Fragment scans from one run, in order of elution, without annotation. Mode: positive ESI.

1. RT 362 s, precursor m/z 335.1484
MAJOR [above 25% of base peak] at m/z 335.149 317.139 289.143 271.133 229.122 257.117 243.137 187.111.
MODERATE [5-25%] at m/z 275.129 215.106 317.175 171.117 157.101 303.126 271.169 173.096 159.117 143.086 243.100 299.128 211.112 225.128.

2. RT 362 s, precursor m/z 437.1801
MAJOR [above 25% of base peak] at m/z 359.149 299.128 341.140 377.164 419.173 405.165 313.143 373.165 327.122 285.113 295.132 239.108 183.116 387.143 271.133 401.158 345.133 331.117 241.123 419.130 285.148 211.112.

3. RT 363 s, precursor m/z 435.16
MAJOR [above 25% of base peak] at m/z 417.149 227.108 283.135 371.148 339.124 375.143 311.129 119.086 389.162 357.137 311.166 325.144 297.114 211.113 173.097 417.199 371.189 403.142 343.157 269.155 339.161 185.097.

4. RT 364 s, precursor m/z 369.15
MAJOR [above 25% of base peak] at m/z 291.123 273.112 245.117 231.102 351.144 333.133 277.108 203.107 305.138 259.096 189.091 249.112 157.102 259.133 337.126 217.122 319.118 173.096 263.125 161.096 147.080 185.096.

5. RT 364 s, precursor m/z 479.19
MAJOR [above 25% of base peak] at m/z 479.196 415.176.
MODERATE [5-25%] at m/z 461.184 119.085 269.116 89.060 401.162 95.049 429.154 239.107 323.128 227.107 309.148 313.144 299.127 341.138 369.133 355.155 93.070 279.101 229.122 281.117.

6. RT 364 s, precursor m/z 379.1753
MAJOR [above 25% of base peak] at m/z 379.177 361.166 343.155 315.159 301.143 255.138 241.122 213.091 297.148 283.133 227.107 273.112 333.164 319.118 273.147 255.102 333.138 287.164 361.126 171.117 315.123 319.155.

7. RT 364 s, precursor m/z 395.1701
MAJOR [above 25% of base peak] at m/z 395.171 317.139 331.154 377.159 359.149 271.133 299.128 345.133 229.122 257.117 215.107 253.122 289.143 349.166 229.086 239.107 243.137 313.143 173.096 363.148 197.095 285.112.

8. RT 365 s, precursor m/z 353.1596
MAJOR [above 25% of base peak] at m/z 335.149 275.128 353.161 215.107 229.122 173.097 321.137 289.144 187.112 247.133 257.117 317.138 307.154 293.139 159.117 243.138 233.117 219.101 261.111 161.097 201.091 159.081.

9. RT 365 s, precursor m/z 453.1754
MAJOR [above 25% of base peak] at m/z 453.181 297.112 329.139 421.153 375.144 311.127 435.164 315.123 227.107 269.117 343.119 357.135 287.128 229.086 361.130 203.107 389.160 283.133 229.123.
MODERATE [5-25%] at m/z 215.107 255.101 301.107.

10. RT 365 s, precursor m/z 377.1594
MAJOR [above 25% of base peak] at m/z 377.160 359.150.
MODERATE [5-25%] at m/z 313.143 253.123 331.154 299.128 317.140 211.113 359.187 225.128 285.149 257.116 271.134 229.121 239.107 345.137 157.102 341.141 197.132 341.169 313.181 171.117.

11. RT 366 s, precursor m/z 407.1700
MAJOR [above 25% of base peak] at m/z 407.171 389.159 329.139 343.154 283.133 269.117.
MODERATE [5-25%] at m/z 301.144 361.166 375.151 241.122 311.127 347.151 227.107 225.128 371.146 297.149 357.135 315.159 211.113 315.122 157.101 325.143.

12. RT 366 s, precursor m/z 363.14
MAJOR [above 25% of base peak] at m/z 363.144 303.159 345.171 171.117.
MODERATE [5-25%] at m/z 345.133 299.164 317.138 303.123 299.128 257.118 285.148 285.112 257.154 317.175 239.107 229.122 327.159 187.112 225.128 243.138 239.144 331.119.

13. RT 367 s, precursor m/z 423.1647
MAJOR [above 25% of base peak] at m/z 423.169 299.128 345.135 405.150.
MODERATE [5-25%] at m/z 257.118 327.124 391.143 285.112 271.133 317.139 239.108 387.137 243.102 267.102 225.092 227.107 377.160 331.157 229.121 341.175 253.123 359.149.

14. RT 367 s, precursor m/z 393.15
MAJOR [above 25% of base peak] at m/z 393.153.
MODERATE [5-25%] at m/z 315.122 375.141 329.138 269.117 347.150 361.130 301.143 241.122 227.107 329.176 287.128 333.134 375.187 283.133 357.171 315.159 173.096 255.102 259.133 273.112 211.112.

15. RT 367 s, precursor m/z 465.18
MAJOR [above 25% of base peak] at m/z 465.179.
MODERATE [5-25%] at m/z 433.153 327.123 299.128 355.117 447.164 369.133 281.117 341.139 267.102 429.192 201.091 401.198 405.156 109.065 345.135 199.112 355.155 119.086 359.150 419.170 227.107.

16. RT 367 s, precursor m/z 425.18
MAJOR [above 25% of base peak] at m/z 329.138 287.128 315.122 375.147 347.150 283.133 241.123 227.108 301.138 301.107 259.096 215.107 343.154 333.134 389.158 245.118 407.171 361.167 273.112 255.103 259.133 231.102.

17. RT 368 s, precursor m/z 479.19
MAJOR [above 25% of base peak] at m/z 479.196 461.182.
MODERATE [5-25%] at m/z 401.160 443.170 355.153 337.144 447.172 109.065 295.132 185.096 173.096 383.148 429.157 267.137 227.107 433.188 95.049 257.117 229.123 313.142 199.112 373.165.

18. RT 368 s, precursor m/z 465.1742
MAJOR [above 25% of base peak] at m/z 465.179.
MODERATE [5-25%] at m/z 447.156 253.122 433.159 299.128 387.144 327.124 313.143 281.118 323.128 405.156 211.113 199.112 265.122 295.130 401.159 267.139 169.101 309.148 163.076 369.134 355.155.

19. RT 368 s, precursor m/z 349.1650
MAJOR [above 25% of base peak] at m/z 349.168 303.159 331.155 285.148 313.143 138.091 243.137 271.133 197.107 215.107 257.154 229.122 211.112 201.128 225.127 171.117 289.110.
MODERATE [5-25%] at m/z 317.144 271.101 197.133 201.090 157.101.

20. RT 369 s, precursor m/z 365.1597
MAJOR [above 25% of base peak] at m/z 365.160 347.149 301.143 319.154 287.128 241.123 259.132 269.117 305.139 245.117 213.128 227.107 217.122 273.149 199.112 333.135 157.101 329.139 273.113 215.107 159.117 185.096.

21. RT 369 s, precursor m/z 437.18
MAJOR [above 25% of base peak] at m/z 437.185 359.150 419.170 405.164 341.138 391.180 211.112 401.156 373.167 313.143 327.123 387.144 253.122 271.133 227.108 281.117.
MODERATE [5-25%] at m/z 299.127 197.134 317.139 345.135 331.155 285.148.

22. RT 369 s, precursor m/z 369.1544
MAJOR [above 25% of base peak] at m/z 291.123 273.112 231.102 203.107 245.117 305.138 259.095 263.128 277.107 189.091 217.123 351.140 185.096 319.118 287.128 337.126 309.133 157.101 145.101 213.092 227.107 217.086.

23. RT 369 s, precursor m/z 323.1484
MAJOR [above 25% of base peak] at m/z 305.138 323.150 277.143 259.133 217.123 203.106 245.117 305.174 231.138 287.127 161.096 157.101 263.127 231.102 159.117 175.112 227.107 119.086 133.102 185.097.
MODERATE [5-25%] at m/z 173.132 189.091.

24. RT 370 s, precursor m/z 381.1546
MAJOR [above 25% of base peak] at m/z 381.154 363.144 303.123 257.117 285.112 317.139 229.122 215.107 243.102 345.171 363.183 349.130 321.134 171.117 289.108 331.117.
MODERATE [5-25%] at m/z 299.164 201.091 159.117 157.102 317.175 229.087.

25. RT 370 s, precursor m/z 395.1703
MAJOR [above 25% of base peak] at m/z 395.171 299.128 331.154 345.134 271.133 317.139 377.160 257.117 229.122 359.150 289.144 349.166 243.138 313.143 363.149 203.107 215.107 303.124 243.102 171.117 285.112 173.097.

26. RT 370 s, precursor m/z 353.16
MAJOR [above 25% of base peak] at m/z 335.149 275.128 229.122 289.143 353.160 215.108 317.139 187.112 307.154 257.117 303.123 233.118 321.135 201.091 205.123 201.127 247.096 145.101 173.096 247.133 243.138 261.110.

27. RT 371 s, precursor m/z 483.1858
MAJOR [above 25% of base peak] at m/z 483.191 109.065 299.128 271.132 405.157 201.092 173.097 345.134 451.167 373.130 309.112 465.174.
MODERATE [5-25%] at m/z 313.106 285.113 327.123 187.112 257.081 217.086 323.127 227.108 341.138 119.086.

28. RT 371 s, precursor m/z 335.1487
MAJOR [above 25% of base peak] at m/z 335.149 289.144 317.139 271.133 229.122 243.137 257.118 187.112 159.117 317.176 215.107 157.101 201.127 275.129 299.128 173.096 271.169 303.897 201.091 303.128 185.133 171.117.

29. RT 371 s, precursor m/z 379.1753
MAJOR [above 25% of base peak] at m/z 379.177 361.166 315.159 301.144 343.155 255.138 273.113 283.133 333.170 287.129 199.112 301.108 157.102 269.153 297.148 255.102 273.145 329.139 227.107 213.091 361.127 319.156.

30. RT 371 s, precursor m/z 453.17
MAJOR [above 25% of base peak] at m/z 375.144 329.139 297.112 315.123 287.128 227.106 269.117 231.103 435.166 403.140 283.133 343.117 421.155 175.075 343.155 357.134 447.347 241.123 283.097 297.147 347.151 325.108.

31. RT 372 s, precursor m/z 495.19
MAJOR [above 25% of base peak] at m/z 495.189.
MODERATE [5-25%] at m/z 293.117 445.152 135.081 211.113 417.153 119.086 325.144 399.141 389.164 339.124 241.125 459.210 121.102 269.118 123.081 125.060 435.168 323.128 175.113 297.148 385.127.

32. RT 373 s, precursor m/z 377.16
MAJOR [above 25% of base peak] at m/z 377.159 359.149 313.143 299.128.
MODERATE [5-25%] at m/z 331.155 257.117 317.139 271.133 253.123 239.107 225.126 345.138 183.117 285.149 211.112 243.101 341.141 359.187 341.177 199.112 313.179 243.138.

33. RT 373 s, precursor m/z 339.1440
MAJOR [above 25% of base peak] at m/z 339.143 261.112 233.117 201.091 279.122 215.107 219.101 321.134 173.096 321.166 187.112 275.161 243.101 191.107 307.116 175.111 275.128 293.138 145.101 229.085 289.107 247.096.

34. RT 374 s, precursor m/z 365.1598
MAJOR [above 25% of base peak] at m/z 365.160 347.150 287.128 301.143 319.155 241.122 259.133 227.107 273.148 329.138 213.128 347.187 199.112 171.117 245.117 203.107 283.133 305.139 273.113 157.101 213.092 269.118.

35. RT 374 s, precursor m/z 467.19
MAJOR [above 25% of base peak] at m/z 283.132 435.174 449.181 389.165 431.170 357.133 343.156 311.128 269.117 447.348 227.107 371.150 255.102 297.148 189.091 325.144 375.146 95.049 339.123 241.123 269.153 297.112.

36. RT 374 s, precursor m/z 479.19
MAJOR [above 25% of base peak] at m/z 479.197.
MODERATE [5-25%] at m/z 447.169 341.140 447.347 429.159 355.155 383.151 401.162 309.149 281.118 337.143 109.065 239.106 255.101 163.075 295.097 107.086 215.108 369.135 177.091 323.128 295.133.

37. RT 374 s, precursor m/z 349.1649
MAJOR [above 25% of base peak] at m/z 349.166 331.154 303.159 285.149 271.133 243.138 257.154 289.144 313.143 257.117 229.122 157.101 215.107 225.128 171.117 243.101 173.096 183.117 239.144 197.133 271.097.
MODERATE [5-25%] at m/z 201.091.

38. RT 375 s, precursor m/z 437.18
MAJOR [above 25% of base peak] at m/z 359.150 405.160 419.167 341.139 281.117 299.128 313.143 327.124 295.133 253.122 331.154 285.112 377.161 211.113 317.140 401.160 345.134 327.160 199.112 373.166 183.117 391.176.

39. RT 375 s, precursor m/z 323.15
MAJOR [above 25% of base peak] at m/z 323.150 245.117 305.138 259.133 203.106 217.122 173.133 277.144 157.101 263.127 189.091 199.112 231.138 175.075 171.117 217.087 159.117 173.097 287.164 145.101 305.175 189.128.

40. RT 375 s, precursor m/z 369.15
MAJOR [above 25% of base peak] at m/z 231.102 291.123 273.113 245.118 319.118 259.096 203.107 305.138 189.092 217.087 337.125 351.142 213.092 277.107 217.123 173.097 157.102 249.111 185.096 259.133 309.131 175.112.

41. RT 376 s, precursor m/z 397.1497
MAJOR [above 25% of base peak] at m/z 397.145 301.143 319.119 231.102 259.096 365.120.
MODERATE [5-25%] at m/z 361.165 273.148 305.102 347.149 319.155 217.087 215.107 273.113 291.122 255.138 333.170 315.159 187.112 217.122 301.107 145.101.

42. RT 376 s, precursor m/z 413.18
MAJOR [above 25% of base peak] at m/z 257.117 303.123 317.138 335.147 363.146 289.108 335.116 173.096 289.143 275.092 243.101 187.112 175.076 109.065 229.123 285.112 321.096 201.091 229.086 215.107 211.112 217.087.

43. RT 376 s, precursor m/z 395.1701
MAJOR [above 25% of base peak] at m/z 395.171 377.159 317.139 299.128 331.154 257.117 271.133 229.123 289.144 349.165 215.108 243.101 345.135 173.096 359.149 303.123 243.138 239.107 285.115 285.145 185.096 229.087.

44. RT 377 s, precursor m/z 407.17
MAJOR [above 25% of base peak] at m/z 407.169 389.158 329.139.
MODERATE [5-25%] at m/z 269.117 375.147 343.155 283.133 255.138 301.143 311.128 241.123 357.134 227.107 361.164 315.160 213.127 347.151 297.148 315.122 195.117 211.113 199.112.

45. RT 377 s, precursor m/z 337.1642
MAJOR [above 25% of base peak] at m/z 319.155 337.167 273.148 231.138 277.152 231.102 259.133 301.143 259.096 291.159 217.122 157.101 203.106 171.117 145.101 173.096 245.154 213.128 245.116 185.133 187.111 255.139.

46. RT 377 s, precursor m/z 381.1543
MAJOR [above 25% of base peak] at m/z 381.153 303.122 363.141 243.102 257.117 317.138 363.184 275.128 215.107 345.171 317.175 229.123 335.149 285.112 171.117 243.138 299.163 289.143 201.091 271.133 349.130.
MODERATE [5-25%] at m/z 331.117.

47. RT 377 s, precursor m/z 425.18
MAJOR [above 25% of base peak] at m/z 329.138 269.117 315.123 375.145 301.143 215.107 333.134 241.123 283.133 287.128 227.108 393.162 347.148 243.103 357.134 255.101 361.166 347.117 389.158 297.111 259.132 407.174.

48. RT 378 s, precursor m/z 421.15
MAJOR [above 25% of base peak] at m/z 421.147.
MODERATE [5-25%] at m/z 403.177 357.170 343.157 375.184 297.148 325.143 241.124 255.138 329.175 283.133 315.159 339.159 269.154 371.151 197.097 271.133 311.164 389.164 343.119 279.138 361.128.

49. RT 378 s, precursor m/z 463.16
MAJOR [above 25% of base peak] at m/z 445.190 339.160 427.178 385.167 107.086 223.113 431.181 199.112 163.075 339.123 133.101 239.106 109.065 325.144 121.065 213.092 175.075 137.060 353.139 237.092 399.181 189.092.

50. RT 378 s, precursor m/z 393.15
MAJOR [above 25% of base peak] at m/z 393.153 375.139.
MODERATE [5-25%] at m/z 315.123 375.186 361.130 287.128 241.122 297.112 227.107 301.143 297.148 347.148 333.134 269.117 255.139 199.112 357.172 255.101 273.113 329.141 329.174 283.133.

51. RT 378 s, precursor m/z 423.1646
MAJOR [above 25% of base peak] at m/z 423.168 405.150 359.149 327.123 345.134 391.139.
MODERATE [5-25%] at m/z 285.112 257.117 299.128 211.112 281.117 313.106 377.158 327.160 253.123 405.195 229.123 331.154 317.139 157.102 363.144 303.123.

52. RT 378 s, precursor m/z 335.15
MAJOR [above 25% of base peak] at m/z 335.149 289.143 317.138 257.117 243.138 271.132 215.106 229.122 275.128 157.101 317.175.
MODERATE [5-25%] at m/z 299.164 271.169 173.096 187.112 247.132 159.118 185.133 201.127 299.128 159.081 169.101.

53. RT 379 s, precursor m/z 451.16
MAJOR [above 25% of base peak] at m/z 373.125 327.159 281.118 433.194 419.183 355.155 401.118 269.118 327.122 213.091 341.139 373.166 295.132 419.133 239.107 267.138 359.150 415.175 271.131 123.080 355.117 295.095.

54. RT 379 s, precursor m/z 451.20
MAJOR [above 25% of base peak] at m/z 373.125 415.179 313.109 341.139 299.128 355.155 313.143 295.133 433.148 327.123 309.148 327.160 419.173 373.167 253.123 241.123 401.162 211.113 267.138 387.183 147.081 269.117.

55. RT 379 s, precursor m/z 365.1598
MAJOR [above 25% of base peak] at m/z 365.160 347.150 301.143 287.128 259.132 319.154 199.112 241.122 227.107 171.117 305.138 245.118 269.117 347.187 329.138 157.101 333.135 315.122 213.091 329.175 301.180 273.112.

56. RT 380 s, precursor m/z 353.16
MAJOR [above 25% of base peak] at m/z 275.128 335.149 353.161 215.107 229.123 289.144 187.112 257.117 247.133 307.154 261.112 303.123 173.096 317.139 293.139 247.096 261.149 233.117 321.135 243.101 201.091 219.102.

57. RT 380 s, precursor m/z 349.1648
MAJOR [above 25% of base peak] at m/z 349.166 331.155 285.149 303.159 271.133 243.138 257.154 157.101 229.122 313.143 289.144 243.102 257.117.
MODERATE [5-25%] at m/z 215.107 211.112 303.123 229.087 197.133 173.096 225.128 159.117 183.117.

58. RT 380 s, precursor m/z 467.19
MAJOR [above 25% of base peak] at m/z 371.150 389.164 255.102 435.168 241.123 417.157 357.134 211.112 447.347 311.128 297.113 197.097 257.118 283.132 449.185 267.139 329.139 171.117 297.148 109.065 173.096 283.096.

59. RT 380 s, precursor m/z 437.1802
MAJOR [above 25% of base peak] at m/z 437.185 359.150 313.143 405.161 419.168 387.146 341.138 281.117 345.134 299.128 401.155 377.162.
MODERATE [5-25%] at m/z 253.123 225.128 173.096 313.107 241.122 327.124 211.112 281.153 215.107 355.154.

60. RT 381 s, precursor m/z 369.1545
MAJOR [above 25% of base peak] at m/z 231.102 291.122 273.112 319.118 245.117 259.096 217.086 351.144 203.107 189.091 217.123 187.112 213.091 263.128 173.096 337.126 185.096 305.137 157.101 259.135 161.097 119.086.

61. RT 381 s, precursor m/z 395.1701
MAJOR [above 25% of base peak] at m/z 395.170 317.139 257.117 299.128 271.133 331.154 229.123 377.161 289.144 345.134 363.145 285.112 243.138 215.107 303.123 211.112 285.149 201.091 359.149 173.096 187.112 275.128.

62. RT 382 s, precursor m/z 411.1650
MAJOR [above 25% of base peak] at m/z 411.165 333.133 287.128 301.107 245.117 273.112 379.137 213.091 361.129 157.101 393.149 227.108 315.123 231.101 203.107 189.091 215.108 259.095 255.103 305.138 319.117 291.123.

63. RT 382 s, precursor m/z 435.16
MAJOR [above 25% of base peak] at m/z 435.164.
MODERATE [5-25%] at m/z 357.132 417.154 417.202 403.137 371.190 255.136 283.133 269.117 311.128 329.140 371.150 357.172 173.096 183.117 399.183 375.145 251.106 171.117 223.112 343.155 325.144.

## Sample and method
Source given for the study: environmental samples
MS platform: Q Exactive
Material: seawater dissolved organic matter
Latitude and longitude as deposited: 34.85 N, 121.59 W
Method: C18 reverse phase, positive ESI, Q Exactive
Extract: PPL solid-phase extraction, methanol elution
Title: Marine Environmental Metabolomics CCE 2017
